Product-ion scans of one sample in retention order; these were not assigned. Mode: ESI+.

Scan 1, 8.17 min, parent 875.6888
467.348 | 10000
449.341 | 8359
450.342 | 3677
468.352 | 2861
469.350 | 955
181.085 | 806
873.553 | 720
451.351 | 494

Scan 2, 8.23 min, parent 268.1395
238.128 | 10000
202.101 | 8696
209.107 | 7681
210.115 | 5161
216.099 | 4851
203.108 | 4204
224.129 | 3928
223.107 | 3374
195.091 | 3347
217.121 | 3015

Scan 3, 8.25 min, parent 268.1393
202.099 | 10000
238.129 | 9751
209.107 | 8545
216.098 | 6592
195.092 | 6094
203.109 | 4678
196.099 | 3911
210.115 | 3682
217.124 | 3655
224.116 | 3228

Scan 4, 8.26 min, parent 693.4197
693.418 | 10000
675.403 | 1403
676.411 | 559
691.508 | 372
677.415 | 263
690.506 | 252
197.078 | 186
123.044 | 153
690.453 | 135
579.231 | 131

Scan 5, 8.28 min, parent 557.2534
539.239 | 10000
557.252 | 7808
301.211 | 4951
123.042 | 4604
540.247 | 3091
223.096 | 2837
181.083 | 2725
555.399 | 2620
197.079 | 2496
137.058 | 2361

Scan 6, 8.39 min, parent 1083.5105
535.270 | 10000
536.276 | 4250
537.280 | 1920
538.287 | 433

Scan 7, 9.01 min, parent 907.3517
907.350 | 10000
887.368 | 75
886.375 | 65
515.192 | 64
197.078 | 58
419.193 | 57
295.149 | 57
119.087 | 56

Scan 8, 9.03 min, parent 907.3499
907.350 | 10000
886.370 | 107
515.193 | 61
237.109 | 55

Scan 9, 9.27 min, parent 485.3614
485.360 | 10000
123.042 | 1152
209.080 | 718
237.106 | 544
179.104 | 528
235.129 | 455
181.083 | 450
251.126 | 403
223.094 | 375
195.099 | 369

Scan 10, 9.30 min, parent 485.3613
485.362 | 10000
123.043 | 1185
295.151 | 1072
237.111 | 891
195.097 | 694
184.888 | 667
181.083 | 602
209.083 | 424
375.208 | 419
267.123 | 417

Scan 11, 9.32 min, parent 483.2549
237.110 | 10000
123.043 | 8755
295.153 | 5811
209.081 | 5576
181.082 | 5508
179.070 | 5020
223.097 | 3701
481.266 | 3701
375.210 | 3682
197.078 | 3645

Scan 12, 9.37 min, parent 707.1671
707.166 | 10000
237.111 | 1047
355.076 | 797
705.363 | 714
361.026 | 699
357.069 | 554
356.068 | 548
123.042 | 536
705.505 | 499
299.061 | 483

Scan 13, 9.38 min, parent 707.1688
707.170 | 10000
223.065 | 497
705.510 | 343
309.139 | 320
137.058 | 317
237.110 | 301
355.072 | 299
181.083 | 285
301.057 | 271
195.100 | 267

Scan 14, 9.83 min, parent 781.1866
781.186 | 10000
355.071 | 1076
357.071 | 757
359.028 | 573
209.079 | 492
197.077 | 425
299.070 | 416
295.154 | 411
431.090 | 397
237.112 | 389

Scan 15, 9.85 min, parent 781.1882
781.186 | 10000
357.067 | 1454
123.041 | 970
223.065 | 936
197.080 | 929
355.068 | 800
237.111 | 758
325.166 | 748
299.062 | 741
195.100 | 710

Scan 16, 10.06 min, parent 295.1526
237.112 | 10000
179.068 | 9238
195.099 | 2590
235.092 | 1815
295.153 | 1610
123.041 | 1433
238.114 | 1223
137.057 | 919
235.130 | 891
163.077 | 852

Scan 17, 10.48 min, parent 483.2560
237.109 | 10000
123.043 | 5601
295.151 | 4653
481.242 | 3950
179.068 | 3777
483.254 | 3481
235.132 | 3340
181.084 | 3276
209.081 | 3064
195.099 | 2812

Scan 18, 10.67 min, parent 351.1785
293.136 | 10000
235.095 | 8428
351.176 | 7378
237.111 | 2446
179.066 | 2219
294.139 | 1960
123.041 | 1722
221.115 | 1696
349.180 | 1664
193.084 | 1580

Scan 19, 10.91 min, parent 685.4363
685.436 | 10000
237.111 | 182
295.156 | 138
137.059 | 129
197.078 | 120
209.081 | 113
251.127 | 112
329.157 | 102
325.163 | 97
195.100 | 96

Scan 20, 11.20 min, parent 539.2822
282.280 | 10000
237.111 | 1636
299.308 | 1544
283.285 | 1440
281.297 | 1259
123.043 | 1016
195.100 | 956
181.083 | 893
295.152 | 712
179.067 | 526

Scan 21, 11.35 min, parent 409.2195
237.109 | 10000
179.069 | 6714
409.220 | 5205
407.203 | 4270
223.093 | 3589
179.104 | 3306
351.177 | 3250
177.090 | 2832
123.043 | 2365
349.163 | 2365

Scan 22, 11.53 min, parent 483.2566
237.109 | 10000
123.042 | 5444
181.084 | 5034
295.151 | 4736
179.068 | 3716
221.114 | 3442
195.102 | 3438
223.094 | 3184
193.086 | 3040
235.129 | 2993

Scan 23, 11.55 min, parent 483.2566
237.111 | 10000
181.083 | 6753
295.152 | 6489
123.043 | 6289
481.277 | 4233
483.254 | 3975
235.130 | 3569
137.058 | 3508
193.084 | 3508
209.079 | 3306

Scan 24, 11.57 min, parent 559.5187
559.517 | 10000
123.043 | 1232
295.151 | 678
181.085 | 673
195.101 | 567
557.294 | 556
237.111 | 551
137.057 | 497
197.079 | 433
209.079 | 428

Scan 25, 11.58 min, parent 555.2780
123.042 | 10000
195.101 | 8115
181.084 | 8071
237.109 | 7769
295.154 | 6064
209.077 | 5625
251.124 | 5156
311.145 | 4631
193.084 | 4224
309.163 | 3838

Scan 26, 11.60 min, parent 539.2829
282.282 | 10000
237.111 | 5552
123.042 | 5181
539.275 | 4355
295.150 | 3674
181.084 | 3584
209.078 | 3396
537.259 | 3279
179.069 | 3118
235.128 | 2974

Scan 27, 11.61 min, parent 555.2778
237.111 | 10000
553.294 | 9521
295.152 | 9146
195.099 | 8013
181.084 | 7651
251.127 | 7637
179.069 | 6704
311.146 | 5928
555.278 | 5806
123.042 | 5688

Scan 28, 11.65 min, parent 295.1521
179.068 | 10000
237.110 | 9805
90.978 | 3069
195.099 | 2668
123.042 | 2181
235.093 | 2108
295.152 | 1943
293.137 | 1621
238.113 | 1581
158.965 | 1349

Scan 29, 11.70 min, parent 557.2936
123.043 | 10000
181.084 | 9336
237.112 | 8359
137.058 | 5771
195.098 | 4890
209.080 | 4646
295.154 | 4446
555.279 | 3843
158.966 | 3772
309.168 | 3721

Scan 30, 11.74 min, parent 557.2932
123.042 | 10000
295.153 | 8516
237.110 | 7803
181.083 | 7104
195.100 | 6997
557.298 | 5806
267.119 | 4817
193.084 | 4709
137.057 | 4583
179.068 | 4187

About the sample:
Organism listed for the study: Rhinoceros
Instrument: maXis
Preparation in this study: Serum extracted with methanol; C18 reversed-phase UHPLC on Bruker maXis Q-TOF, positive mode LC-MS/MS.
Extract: methanol
Material: serum
Data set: SD Zoo - Rhino serum - 2020
Tags: Rhino, serum metabolome
